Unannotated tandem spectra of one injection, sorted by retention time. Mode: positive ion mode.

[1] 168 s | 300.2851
134.9811 [3400] 137.1305 [2942] 140.1413 [5752] 141.1420 [3204] 143.0944 [3006] 162.9684 [9999] 163.1756 [2876] 177.0296 [3006] 179.9594 [5360] 187.0842 [3006] 189.8625 [3072] 223.1071 [3530] 229.9406 [3072] 234.2394 [3334] 235.1630 [3596] 244.2143 [3334] 245.9059 [3334] 257.0735 [2942] 257.9740 [2942] 258.2426 [4772] 259.0459 [3006] 263.2393 [3726] 264.1829 [3204] 264.2425 [3726] 267.1507 [3268] 280.2128 [3138] 292.7621 [3464] 298.1666 [3400]

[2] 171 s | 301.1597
72.9559 [6747] 140.1428 [9999] 141.0240 [7587] 144.0675 [5658] 165.0623 [6140] 166.1045 [6384] 167.9692 [6986] 169.1240 [5658] 182.1177 [6021] 188.0710 [6021] 195.8930 [6021] 197.9800 [9636] 210.0810 [6986] 213.0827 [5783] 216.0325 [6986] 217.0809 [6265] 220.9376 [8552] 223.9394 [6265] 241.1119 [5658] 244.2115 [5902] 252.9111 [6021] 262.2397 [7105] 263.2332 [5658] 263.7327 [7468] 264.2415 [6867] 282.0918 [6265] 285.9687 [6503] 291.7759 [6021]

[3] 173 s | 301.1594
139.0740 [3414] 140.1462 [4147] 161.1333 [3495] 162.9754 [9999] 164.0565 [3495] 168.0103 [3495] 170.1921 [3822] 180.9789 [4228] 205.1292 [5690] 208.1500 [4471] 209.1532 [3414] 216.1378 [4471] 224.0376 [4633] 225.0096 [3414] 229.1328 [3414] 235.2061 [3495] 236.8784 [4147] 237.0500 [5123] 240.9818 [5855] 242.2135 [3657] 243.0839 [3822] 244.0964 [3576] 248.9235 [4228] 257.0036 [3903] 260.9072 [4714] 263.7223 [3822] 299.1167 [4309] 299.1532 [3738]

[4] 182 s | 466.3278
123.1194 [375] 157.0979 [384] 171.1196 [325] 183.1180 [380] 199.1444 [339] 203.1448 [339] 209.1305 [375] 211.1471 [393] 225.1634 [330] 227.1412 [362] 228.1460 [380] 241.1590 [425] 241.1939 [465] 243.1781 [388] 255.1771 [420] 293.2284 [520] 296.2151 [334] 309.2558 [321] 319.2412 [511] 320.2390 [497] 337.2515 [1744] 412.2839 [9999] 413.2880 [2863] 414.2924 [754] 430.2949 [4858] 431.3004 [1911] 448.3091 [1830] 449.3122 [637]

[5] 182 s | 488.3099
163.1403 [5351] 177.0193 [5632] 183.0993 [6336] 286.1741 [5493] 317.1495 [6336] 336.9404 [5071] 339.7002 [6617] 346.1158 [5493] 369.1020 [5493] 383.1300 [6617] 387.0350 [5209] 394.1851 [5774] 411.1957 [6617] 412.2860 [7043] 413.2584 [8308] 428.9530 [6336] 431.3108 [5632] 436.2625 [5774] 452.2675 [5209] 460.6602 [5071] 461.2456 [5916] 470.2868 [9999] 476.2818 [7320] 476.8639 [5209] 484.5471 [5209] 486.2702 [6759] 486.3360 [5209] 486.7277 [7746]

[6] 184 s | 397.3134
122.8933 [4719] 149.1295 [6065] 157.0871 [6179] 157.1082 [4830] 199.0557 [4944] 201.0485 [4719] 221.1370 [5840] 253.1517 [8314] 277.1536 [4719] 281.1500 [5729] 301.2123 [4944] 310.9202 [6290] 311.0516 [6290] 318.0821 [5615] 319.2295 [9999] 322.0231 [4719] 323.1525 [5280] 339.1758 [5280] 356.9654 [5169] 360.1495 [5169] 363.1846 [8539] 367.2233 [4944] 367.9100 [6515] 370.6557 [5505] 372.0785 [5169] 373.2155 [5280] 390.1693 [5954] 395.1481 [5840]

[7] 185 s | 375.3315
47.9163 [693] 145.1011 [603] 154.0812 [745] 171.0835 [770] 177.0934 [642] 206.9918 [603] 207.1321 [526] 214.8911 [706] 219.1735 [565] 222.1028 [603] 226.2158 [706] 227.2073 [603] 260.1909 [629] 269.1160 [590] 270.2423 [9999] 271.2455 [2683] 272.2543 [552] 296.1910 [565] 304.1378 [526] 310.1923 [603] 315.1962 [590] 327.8197 [809] 343.1381 [603] 345.0503 [603] 359.2286 [706] 370.3301 [526] 373.2051 [770] 373.3309 [590]

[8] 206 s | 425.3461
133.1059 [6923] 136.9723 [6616] 220.9328 [7074] 226.0317 [6152] 245.1110 [7690] 249.1120 [8461] 251.1104 [6459] 264.9018 [8305] 270.8817 [7074] 273.0904 [6923] 282.9032 [6616] 288.9193 [9999] 292.1431 [7231] 315.1891 [7538] 316.8978 [6616] 329.2480 [6308] 331.0306 [6616] 376.8495 [9076] 378.8688 [7074] 379.0470 [6923] 384.1471 [6767] 392.1874 [8612] 402.0107 [6616] 407.2826 [6308] 411.0342 [9384] 416.6897 [7846] 422.2693 [8305] 423.2495 [8461]

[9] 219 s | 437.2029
133.1015 [6826] 139.0602 [8253] 152.0503 [5870] 180.0747 [5556] 220.9332 [7140] 221.0840 [5870] 231.0923 [6032] 255.1093 [6507] 278.8926 [9999] 284.3024 [6189] 288.9246 [7459] 311.1748 [5870] 324.9190 [5870] 340.0675 [6507] 354.8897 [6826] 357.1840 [6507] 358.3583 [5870] 368.3725 [7616] 369.3203 [5713] 378.8926 [5556] 381.1465 [7140] 399.7959 [5556] 401.2296 [7459] 409.8213 [6665] 415.6713 [6350] 421.7180 [6350] 422.3681 [6983] 435.2161 [5870]

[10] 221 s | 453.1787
99.0609 [7585] 174.9578 [7069] 178.1121 [9483] 185.1085 [7413] 193.9070 [9999] 247.7606 [7069] 257.1400 [7757] 292.0212 [6032] 313.2144 [6204] 342.8587 [7413] 345.0990 [6553] 351.1808 [8967] 359.7311 [9655] 373.2201 [6204] 388.0111 [6381] 412.2018 [7585] 417.1700 [6553] 451.2111 [6032]

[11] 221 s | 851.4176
190.1429 [580] 288.9247 [665] 303.1224 [537] 310.2174 [509] 348.9729 [552] 372.9972 [749] 422.0331 [509] 424.8791 [594] 433.8434 [523] 437.1913 [9999] 438.1976 [2842] 439.1952 [1273] 440.2307 [566] 454.1452 [523] 570.1904 [707] 592.1565 [523] 592.7620 [622] 644.2557 [608] 675.9940 [566] 695.8137 [495] 719.8600 [665] 729.8412 [806] 734.1915 [608] 759.2538 [693] 769.2663 [693] 780.7449 [523] 785.1215 [735] 808.0043 [410]

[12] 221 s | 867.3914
310.2280 [397] 330.8973 [366] 392.8357 [387] 415.0511 [376] 424.8750 [470] 437.1032 [418] 437.1890 [481] 437.2322 [439] 438.1983 [355] 453.1667 [9999] 453.2144 [585] 454.1729 [3510] 455.1668 [2069] 456.1697 [397] 456.4168 [596] 735.8397 [345] 810.8670 [397] 827.0229 [481]

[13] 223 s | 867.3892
191.8175 [412] 288.9244 [612] 297.1887 [434] 310.2422 [479] 374.8476 [568] 389.1993 [468] 437.2011 [1102] 438.2037 [824] 444.7537 [501] 451.0245 [456] 452.0309 [412] 452.1071 [490] 452.8860 [446] 453.1664 [9999] 453.2969 [412] 454.1705 [5190] 454.4974 [390] 455.1709 [1604] 536.9186 [479] 562.2629 [423] 595.9341 [568] 696.9366 [423] 705.1139 [512] 716.6699 [401] 799.0098 [434] 817.7713 [646] 818.0502 [468] 825.8034 [579]

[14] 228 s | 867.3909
453.1681 [9999] 454.1689 [2744] 455.1678 [1186] 456.1667 [652]

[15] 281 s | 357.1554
183.0160 [4933] 189.2082 [6482] 224.0945 [5637] 233.0932 [8455] 272.8737 [5778] 279.9099 [5915] 280.2035 [5354] 288.9217 [5915] 304.8608 [6340] 308.7923 [6340] 309.2086 [5495] 313.1838 [6902] 314.1743 [4933] 315.1873 [6199] 315.2142 [7185] 327.1899 [6624] 331.1914 [9999] 332.2065 [6340] 355.3434 [6057]

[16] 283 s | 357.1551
100.0735 [6029] 135.0532 [7647] 143.8838 [5441] 146.1003 [6620] 185.0597 [7647] 195.1031 [5737] 213.0046 [6471] 277.1756 [5441] 280.9336 [7940] 288.9303 [5295] 292.9060 [6178] 297.1443 [5588] 300.0087 [5588] 312.8340 [5295] 312.8692 [5441] 313.1777 [9999] 314.1845 [6620] 321.9058 [6178] 331.1815 [6471] 334.1959 [5588] 338.0522 [5295] 339.1434 [6620] 355.2073 [7354]

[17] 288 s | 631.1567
163.0438 [4339] 193.0487 [3807] 199.1289 [5929] 207.0610 [8144] 237.0748 [9999] 288.9168 [3717] 295.2228 [4162] 341.0515 [4162] 358.1660 [3895] 376.8615 [4514] 399.0997 [3630] 404.8409 [3807] 424.9084 [5046] 425.1534 [3453] 428.8873 [3895] 447.5236 [4162] 487.2144 [4779] 493.1195 [6463] 496.7661 [5133] 511.0695 [5225] 545.1066 [3895] 570.6174 [3807] 573.0967 [3630] 591.2603 [3895] 596.3811 [3630] 614.3102 [5133] 628.4450 [6109] 629.4877 [4958]

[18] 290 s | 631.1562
160.9920 [6982] 175.0918 [6348] 183.0320 [5556] 193.0541 [6030] 207.0625 [7460] 208.0726 [6982] 237.0705 [7780] 238.0838 [6030] 254.1438 [9999] 278.9389 [7617] 305.1139 [6190] 321.2131 [6668] 331.8604 [8252] 337.1852 [6982] 357.1451 [8095] 371.1580 [6982] 396.0284 [7938] 399.1130 [5238] 403.4166 [5556] 419.7665 [6668] 509.4914 [6982] 533.5989 [6668] 536.8261 [7617] 555.4507 [6825] 567.2993 [5556] 573.4729 [7303] 604.8863 [6190] 629.4089 [6825]

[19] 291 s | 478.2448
49.9079 [2362] 143.0518 [2747] 205.0355 [2417] 266.1440 [2636] 305.1627 [2526] 314.8821 [2965] 339.8802 [2855] 343.2159 [2636] 347.9102 [2582] 351.1238 [2582] 367.2846 [2362] 369.2093 [3241] 383.3951 [2636] 387.1502 [3241] 391.1411 [2472] 392.1507 [3295] 393.1864 [2472] 395.1618 [2855] 403.0971 [2526] 405.1610 [5051] 406.1625 [3186] 410.1648 [4560] 423.1751 [2362] 428.1726 [9999] 430.1746 [2417] 430.2072 [3680] 459.3204 [2636] 464.6670 [2911]

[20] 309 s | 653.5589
116.0680 [486] 122.0607 [441] 229.1175 [407] 240.0526 [622] 249.1117 [441] 282.0413 [644] 319.7875 [588] 335.6881 [600] 337.1006 [441] 338.1427 [396] 338.2182 [520] 338.2667 [9999] 339.2679 [2217] 340.2767 [1267] 341.2125 [464] 357.1566 [305] 371.1649 [486] 448.3987 [453] 511.0684 [509] 528.2653 [532] 572.0765 [407] 609.1410 [419] 612.7168 [396]

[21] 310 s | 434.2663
115.9523 [3952] 124.0806 [4114] 142.0228 [3630] 155.0990 [4114] 177.1143 [4436] 199.1201 [4436] 265.1671 [4356] 299.1261 [3872] 338.2621 [9999] 339.2645 [3872] 349.1688 [3790] 351.1287 [5483] 357.0288 [4760] 369.1350 [5887] 382.0512 [3952] 387.1463 [9679] 394.1487 [3790] 394.9751 [4032] 405.1589 [8307] 408.9062 [4596] 410.1643 [5563] 410.2232 [4274] 414.2109 [3710] 423.1621 [3790] 424.1766 [3790] 428.1724 [4760] 431.2567 [4840] 431.7561 [7339]

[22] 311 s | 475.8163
57.9182 [3969] 129.9903 [3816] 133.0851 [3130] 147.0756 [3359] 212.1336 [4121] 230.9586 [3435] 243.1534 [4121] 278.1049 [3054] 284.1406 [4121] 312.1788 [4121] 338.2657 [5341] 351.1305 [7021] 357.1605 [4504] 369.1418 [3130] 387.1436 [6869] 388.1510 [7861] 392.1613 [4960] 406.6960 [3664] 410.1609 [5268] 411.1790 [9999] 411.7279 [3969] 412.1722 [3359] 423.1873 [4045] 428.1759 [7328] 429.1815 [3205] 429.2203 [3435] 433.7052 [3969] 467.2906 [3664]

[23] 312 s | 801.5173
115.0860 [6864] 158.9654 [9702] 234.1935 [5672] 243.9467 [7314] 268.9652 [6419] 338.2682 [9999] 351.2540 [6117] 357.1526 [6270] 396.2215 [5820] 416.1406 [6117] 424.8978 [5969] 454.8136 [5225] 479.1087 [6864] 485.1463 [5672] 486.8792 [5672] 496.1749 [5524] 555.0649 [5225] 576.3439 [6117] 601.3661 [6117] 619.1218 [7759] 661.2645 [5370] 671.3891 [6117] 682.7756 [5225] 745.5228 [8654]

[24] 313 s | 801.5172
107.9668 [9999] 157.0842 [5453] 158.9678 [7729] 226.9505 [6970] 243.9341 [5909] 338.2711 [7426] 357.1513 [9850] 395.1960 [6514] 411.2550 [6212] 498.7711 [5304] 499.0956 [5760] 529.0653 [5304] 563.0964 [5607] 610.7374 [6063] 614.7619 [9548] 635.0676 [5607] 640.9838 [7575] 649.4201 [6821] 707.8566 [7272] 715.7194 [9245] 725.7899 [6514] 739.3465 [7272] 786.8603 [4546]

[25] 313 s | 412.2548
142.0582 [2868] 142.0819 [3496] 175.1044 [3078] 177.1061 [3357] 179.1245 [3078] 188.1032 [3428] 189.0214 [2727] 199.1198 [3707] 201.1608 [2727] 230.9341 [3078] 231.8695 [3707] 234.0320 [2727] 260.9001 [3428] 272.9220 [2797] 323.2160 [2587] 335.8809 [2658] 338.2574 [7065] 350.8809 [3287] 371.1626 [9999] 373.1684 [2868] 373.2376 [3707] 379.6855 [2797] 389.1783 [3566] 405.1695 [3357] 409.2395 [4057] 409.7373 [4407] 410.2347 [5174] 410.3193 [2587]

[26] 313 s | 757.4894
123.9386 [7285] 158.9377 [9999] 171.0570 [7452] 197.0891 [7117] 200.1010 [7794] 231.1095 [6779] 233.1925 [6099] 278.2306 [9148] 338.2603 [6779] 340.2790 [5931] 368.2106 [6779] 395.0180 [5931] 441.2980 [7117] 441.9824 [9490] 482.0128 [6608] 566.7194 [7452] 584.1810 [8471] 619.2898 [6950] 637.0601 [8136] 646.8667 [8303] 657.8656 [8980] 669.4977 [6608] 709.0430 [5931] 714.0221 [6779] 753.5366 [6440] 754.5529 [6608] 755.4387 [7285] 755.7067 [6440]

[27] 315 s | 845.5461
203.0649 [6935] 218.9610 [7095] 271.1531 [5967] 288.9285 [8228] 303.1342 [7260] 338.2629 [7260] 370.1456 [6127] 408.1860 [6127] 512.7114 [6292] 536.8387 [6935] 661.4592 [6292] 693.2884 [6292] 712.3646 [6451] 738.0923 [6127] 743.2644 [6611] 749.3041 [6292] 752.6579 [7260] 767.2776 [8063] 774.7427 [6292] 777.9642 [6292] 778.7303 [6451] 785.7096 [6776] 787.6966 [6451] 810.2859 [5967] 828.1417 [6611] 841.5674 [9999] 842.5785 [5967] 842.8842 [8063]

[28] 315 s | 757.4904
56.0465 [5905] 186.0810 [4202] 191.1203 [5452] 246.1148 [5565] 277.2061 [5224] 314.8847 [5112] 318.2448 [5340] 338.2637 [9999] 357.1452 [7612] 363.7264 [3974] 419.1176 [4090] 425.1646 [4431] 425.3616 [4315] 439.1300 [4090] 450.8501 [5905] 506.2434 [5681] 542.2098 [4315] 549.8264 [4431] 674.2798 [4659] 698.0279 [4090] 711.0161 [4659] 737.9625 [3974] 753.5043 [4090]

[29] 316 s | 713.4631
51.9499 [8125] 226.9497 [7498] 244.1242 [7343] 251.9182 [8901] 252.0477 [7964] 277.1401 [7964] 285.1345 [7808] 338.2657 [7026] 360.8633 [8125] 372.1127 [7964] 391.1995 [7343] 407.1842 [8901] 419.2117 [6871] 479.2506 [7498] 539.7712 [7026] 550.7980 [9683] 580.7434 [9838] 583.9032 [7808] 595.9380 [7964] 619.6376 [7343] 624.0343 [6871] 658.7910 [7187] 662.6901 [7187] 697.0458 [7808] 708.1650 [6871] 709.1769 [7653] 709.4926 [9999] 711.5901 [6871]

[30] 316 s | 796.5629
129.0008 [3477] 133.0874 [3216] 147.0829 [3390] 147.9942 [3739] 148.0862 [3042] 158.9682 [4174] 162.1123 [3216] 214.1208 [3565] 233.1912 [9999] 277.2224 [3477] 338.2693 [3651] 350.1737 [5391] 373.0499 [3042] 377.4483 [3390] 474.3506 [3390] 506.3201 [4086] 603.0419 [3042] 617.7271 [3824] 645.2747 [3130] 669.9213 [5215] 694.2536 [3824] 700.2281 [3477] 750.9073 [3042] 761.5071 [3304] 763.1389 [3216] 780.5037 [3042] 794.4363 [3651]

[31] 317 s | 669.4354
177.1197 [7302] 178.9651 [7776] 179.1009 [6348] 229.1357 [8411] 288.1498 [6982] 301.1810 [8096] 336.7610 [7142] 341.1979 [6508] 345.1904 [6982] 362.9353 [6193] 376.1851 [6348] 382.1603 [6348] 467.8803 [6982] 513.8165 [6668] 537.9280 [6193] 556.6889 [8411] 564.4299 [6508] 567.1611 [6348] 573.9059 [7622] 574.7930 [6668] 607.9484 [8256] 609.8094 [9205] 615.4050 [9999] 625.0289 [6193] 639.1574 [6982] 657.9791 [8730] 666.4622 [6982] 667.6723 [7142]

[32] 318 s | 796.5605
175.0889 [4253] 233.1967 [4597] 263.1232 [5288] 284.1776 [4711] 347.1268 [4482] 514.8455 [5288] 561.0499 [4138] 602.8513 [4023] 629.7491 [4826] 735.7701 [5517] 774.8820 [5058] 782.4451 [4138] 791.7294 [4138] 796.5525 [9999]

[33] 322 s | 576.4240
135.0784 [4742] 191.1454 [3917] 199.0894 [4228] 207.8975 [4639] 209.1129 [4228] 233.1920 [7008] 234.1909 [4020] 243.1257 [9377] 271.1620 [4535] 276.8124 [4228] 277.2695 [3709] 317.2025 [3709] 335.9365 [4846] 371.1654 [8555] 371.2420 [4328] 374.8357 [4124] 400.8066 [3709] 501.2108 [4639] 507.1357 [3813] 515.3607 [4228] 519.5071 [4228] 534.1044 [4328] 538.2099 [4328] 545.8264 [5153] 549.1510 [8248] 559.3818 [9999] 560.3821 [4846] 573.3392 [4228]

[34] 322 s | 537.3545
174.9179 [7047] 190.9294 [8525] 199.0894 [7047] 206.0909 [6390] 215.0985 [7211] 218.0819 [7211] 221.1399 [8031] 223.0944 [7211] 230.9830 [5900] 287.1357 [7374] 287.1645 [7374] 322.8663 [6553] 365.1412 [6553] 381.3285 [6063] 410.7316 [6553] 420.2393 [7374] 425.2064 [7211] 454.3265 [9999] 465.2481 [5900] 480.4948 [7211] 482.6826 [5900] 484.1878 [6390] 484.4900 [5737] 497.1826 [6227] 534.3527 [5900] 535.2686 [7704] 535.8166 [5737]

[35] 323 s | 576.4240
119.0979 [2866] 121.0635 [3198] 135.0831 [2799] 147.0759 [3865] 161.0577 [2666] 169.0827 [2666] 171.0602 [2799] 175.0997 [2666] 177.1306 [2666] 178.1119 [2600] 209.1145 [2799] 221.1460 [3198] 233.1938 [3731] 234.1942 [3800] 262.1271 [2533] 321.1918 [3800] 321.2416 [2866] 371.1737 [2799] 379.8419 [3133] 399.1911 [2999] 420.1378 [2732] 435.8637 [2799] 447.2500 [5065] 461.3056 [2666] 493.8076 [2600] 549.4873 [2533] 559.3884 [9999] 560.3945 [4866]

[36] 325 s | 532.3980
125.0581 [2021] 133.0830 [4043] 165.0905 [2076] 177.1146 [2021] 177.1331 [2240] 189.0384 [2458] 199.0951 [2021] 200.1128 [2131] 233.1891 [4480] 255.2203 [2514] 277.1437 [2295] 277.2166 [5629] 277.2563 [2951] 279.1616 [2350] 323.2349 [2295] 351.1392 [1968] 365.1023 [2021] 365.1555 [2186] 403.2293 [4426] 404.2321 [2076] 473.3374 [2895] 475.3918 [2350] 476.9594 [2568] 483.2251 [2895] 485.8972 [2678] 510.1563 [2021] 515.3565 [9999] 516.3502 [3552]

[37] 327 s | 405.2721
133.0897 [5970] 165.0341 [6566] 169.0307 [5670] 175.1153 [5970] 293.2153 [5670] 313.1360 [9999] 316.0126 [8508] 318.8205 [6115] 338.9081 [6115] 349.1839 [6265] 350.1775 [5520] 356.1535 [6566] 368.7156 [7161]

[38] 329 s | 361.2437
99.9737 [8430] 101.0031 [8038] 122.0540 [8038] 153.0206 [8234] 158.9655 [8038] 194.1558 [7256] 195.1331 [7060] 226.9568 [6865] 227.1607 [9016] 229.1265 [7256] 247.1056 [9999] 249.1713 [8825] 282.9074 [7451] 291.9760 [9216] 295.2358 [7060] 300.9218 [7843] 305.0994 [8825] 313.2133 [7647] 316.9221 [8825] 328.2573 [8630] 341.2234 [7060] 351.3586 [7843] 359.1624 [9016] 359.2163 [8430]

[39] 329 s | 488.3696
155.0037 [2168] 166.0914 [2956] 185.0943 [2364] 209.1193 [2364] 228.0434 [2168] 271.1598 [2315] 277.2174 [4089] 316.8867 [2710] 328.9407 [2168] 345.2124 [2217] 359.2075 [8422] 365.1497 [2561] 383.1584 [9604] 384.1591 [2168] 401.1776 [4680] 402.1775 [2315] 405.1724 [2364] 406.1953 [2168] 419.1779 [5170] 420.1721 [4284] 429.1913 [2512] 442.1928 [7636] 443.2096 [2413] 456.2792 [2956] 456.7767 [2315] 467.1270 [2413] 471.3301 [9999] 472.3266 [2956]

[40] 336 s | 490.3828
127.0462 [1520] 184.1073 [2099] 186.0850 [1575] 259.1097 [1271] 297.0712 [1437] 331.2472 [1684] 365.1417 [3894] 367.1401 [1215] 383.1561 [5717] 383.7876 [1409] 401.1621 [4751] 403.1648 [1299] 406.1711 [2071] 407.1880 [2182] 409.7272 [1243] 419.1744 [9198] 420.1793 [1961] 424.1841 [2375] 426.1827 [1326] 437.1893 [2541] 439.2091 [1299] 442.1936 [9999] 443.1865 [2320] 449.1782 [1463] 451.6531 [1243] 461.8686 [1437] 471.3468 [1380] 488.3493 [1767]

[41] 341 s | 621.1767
135.0576 [7070] 177.1092 [6894] 233.1931 [6205] 238.0714 [6723] 317.2025 [6205] 337.1193 [7929] 362.9343 [7070] 367.8871 [8276] 372.1744 [9999] 387.1406 [7929] 436.1958 [7070] 469.1169 [7070] 471.8145 [6035] 477.8419 [7758] 488.5326 [9311] 512.0007 [6376] 524.1211 [6035] 526.0728 [6723] 544.0566 [6723] 573.1554 [4311] 591.2694 [8622] 618.3854 [7758] 619.3630 [6552]

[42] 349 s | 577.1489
149.0224 [9999] 179.9941 [5498] 193.0515 [9871] 216.9136 [5251] 232.1002 [6999] 315.2311 [6376] 331.1534 [5000] 371.1555 [8874] 372.1721 [6999] 385.0914 [9999] 411.1064 [5498] 452.9910 [5123] 460.8305 [4624] 507.1397 [7876] 509.8141 [5626] 511.8786 [5750] 513.1761 [5123] 518.1121 [6125] 519.1167 [5123] 524.1115 [4624] 529.5331 [5251] 536.5258 [5251] 537.1436 [4624] 541.3580 [5000] 549.1319 [5251] 573.3593 [5626] 573.8292 [5873] 574.7643 [6125]

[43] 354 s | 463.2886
121.0637 [3878] 133.0865 [4912] 165.0878 [6378] 199.0950 [4569] 199.1190 [4051] 221.1331 [4224] 223.1003 [4397] 248.2019 [4309] 307.0947 [3706] 338.1174 [3794] 356.9878 [5000] 390.2163 [4569] 401.1759 [6978] 409.3816 [4569] 416.3687 [3794] 417.1487 [4569] 419.1812 [3706] 421.1944 [4569] 424.0950 [3706] 424.1783 [5515] 425.0504 [3794] 441.2074 [4481] 442.1941 [7066] 452.2843 [3878] 454.2798 [3794] 458.1707 [6720] 461.1168 [4051] 461.2878 [9999]

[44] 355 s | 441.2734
149.0981 [3306] 156.9776 [3390] 177.1121 [4132] 221.1432 [4545] 227.1314 [3719] 234.0786 [3471] 247.0875 [3637] 323.2245 [4382] 326.8912 [3885] 359.1800 [3471] 365.1382 [4298] 366.1548 [4545] 370.2158 [3306] 371.1619 [9999] 372.1674 [5540] 373.1641 [4216] 375.1446 [3224] 375.9775 [3637] 377.0085 [3719] 389.2270 [3058] 405.2817 [4464] 417.2470 [4216] 419.3960 [3719] 438.2484 [3224] 438.7679 [4545] 439.1515 [3637] 439.3106 [4959] 439.4401 [3390]

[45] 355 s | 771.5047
133.9799 [4471] 226.9587 [4942] 285.2460 [4471] 288.9261 [5293] 311.1889 [4236] 342.9653 [5293] 371.1587 [4000] 383.1460 [5057] 401.1658 [9999] 419.1963 [4351] 439.1541 [6589] 479.2400 [5177] 499.1198 [4351] 508.1587 [4942] 509.2853 [4822] 569.1118 [4942] 603.8107 [4942] 637.1179 [5648] 655.8536 [4587] 661.0417 [5883] 662.9208 [5057] 675.6987 [4351] 681.1359 [4236] 686.5166 [4118] 704.1740 [5412] 710.9495 [4236] 728.3631 [5057] 730.3730 [4236]

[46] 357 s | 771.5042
158.9660 [3364] 181.1337 [4545] 226.9499 [4273] 242.9229 [4273] 247.1312 [4273] 256.9019 [4091] 371.1620 [9999] 461.1904 [3726] 479.1920 [3998] 493.2596 [3364] 499.1153 [3364] 569.1069 [3364] 618.9010 [4817] 626.0355 [3454] 634.8797 [2272] 635.1302 [3998] 646.0698 [3271] 654.7838 [5000] 658.7616 [3818] 669.7269 [3271] 673.0888 [3543] 710.4082 [4273] 710.9918 [3364] 711.2783 [3182] 723.7087 [3908] 756.3170 [3543] 768.2449 [3364] 769.1166 [3454]

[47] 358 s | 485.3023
95.9561 [1704] 175.0828 [1768] 204.9841 [1737] 210.1100 [2700] 221.1431 [1832] 306.1716 [1768] 333.2141 [1768] 365.1443 [6654] 371.1622 [3247] 373.1613 [4115] 383.1570 [2347] 384.1645 [1962] 401.1667 [7848] 401.4925 [1737] 406.1724 [2798] 407.1722 [1929] 414.8478 [1704] 419.1804 [4534] 424.1824 [9999] 438.1975 [2443] 442.1933 [7974] 450.4710 [1832] 457.0286 [2122] 474.3030 [2282] 474.7952 [3055] 476.8206 [1737] 482.2847 [3569] 482.8044 [2443]

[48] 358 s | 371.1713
177.0034 [4396] 179.1278 [5166] 185.0351 [5166] 199.0531 [3846] 201.0401 [4835] 209.1304 [6926] 243.1213 [4067] 246.1092 [3846] 260.9717 [6156] 285.9386 [4285] 288.9210 [4067] 293.2225 [5166] 295.1476 [4617] 310.3073 [9999] 321.1205 [4396] 322.0197 [4835] 325.1376 [3846] 326.0532 [4396] 327.1956 [6813] 328.2037 [3956] 329.0389 [4177] 329.2014 [4506] 345.2020 [5277] 346.2102 [4067] 354.3481 [6592] 369.1744 [6156] 369.2480 [4835]

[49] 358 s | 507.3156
133.0876 [5506] 177.1199 [5201] 226.9633 [4591] 228.1280 [5304] 236.1319 [4488] 256.9943 [6425] 265.1579 [4793] 277.1107 [4896] 287.1344 [5403] 287.9443 [5000] 291.2336 [5609] 310.3082 [4591] 310.9956 [4896] 355.7222 [5098] 356.9055 [8259] 370.8859 [5201] 371.1642 [8363] 374.6588 [5609] 417.1369 [7546] 433.7474 [4488] 439.1436 [5506] 440.1451 [5201] 441.2688 [4591] 444.7242 [4591] 483.7417 [6627] 504.3043 [4591] 504.7861 [5811] 505.3128 [9999]

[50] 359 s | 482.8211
133.0876 [5061] 153.0234 [4691] 177.1191 [6418] 183.8784 [4815] 215.8806 [4691] 227.1042 [6171] 254.1375 [6418] 262.0981 [5678] 277.0908 [5431] 280.9500 [4815] 291.2698 [6787] 335.0692 [5061] 361.6884 [5678] 362.2563 [5308] 366.1527 [4691] 371.1637 [7897] 371.6642 [5554] 383.1490 [4938] 411.2281 [4815] 411.7191 [6294] 422.2819 [5184] 441.2521 [5431] 443.1461 [5801] 459.8834 [5801] 461.5236 [4691] 474.2950 [9013] 474.8022 [9999] 475.7957 [5061]

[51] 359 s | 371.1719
145.0556 [5555] 185.0289 [5000] 192.9408 [4111] 194.8917 [6222] 197.0031 [6777] 197.9679 [4666] 199.0137 [5333] 233.0747 [4333] 235.2429 [4666] 267.8867 [6444] 270.9015 [4000] 286.8950 [5555] 293.2020 [4333] 297.7343 [4000] 310.3109 [7999] 317.9687 [6333] 323.2314 [5000] 327.1987 [3888] 328.2003 [4000] 329.9202 [5444] 333.9409 [5888] 335.0764 [4222] 337.1450 [5666] 345.2077 [9999] 347.2459 [4333] 349.2698 [5777] 368.8688 [6555] 369.1594 [6222]

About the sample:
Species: Cyanobacteria
MS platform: maXis
Preparation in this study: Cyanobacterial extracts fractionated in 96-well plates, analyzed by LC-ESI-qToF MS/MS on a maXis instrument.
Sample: method: LC-ESI-qToF MS/MS, maXis
Title: Cyanobacteria
